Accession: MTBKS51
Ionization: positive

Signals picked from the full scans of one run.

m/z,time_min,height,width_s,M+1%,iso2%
144.989,17.83,3.6e2,3,-,-
121.966,17.83,2.7e2,3,-,-
326.878,17.83,2.5e2,2,-,-
174.962,17.83,4.9e2,3,-,-
158.965,17.84,8.1e2,18,-,-
131.935,17.84,4.6e2,3,-,-
133.934,17.84,2.4e2,3,-,-
284.843,17.84,2.2e2,2,-,-
182.988,17.88,7.4e2,13,-,-
110.021,17.88,5.2e2,13,-,-
299.900,17.89,2.2e2,11,-,-
154.994,17.91,5.4e2,16,13,-
295.889,17.91,2.5e2,9,-,-
111.982,17.91,2.2e2,11,-,-
141.959,17.94,1.0e3,40,-,-
130.972,17.96,3.6e2,19,12,-
287.894,17.97,5.7e2,11,-,-
258.892,17.97,4.0e2,17,-,-
246.869,17.99,2.9e2,17,-,-
113.963,18.03,8.5e2,30,-,-
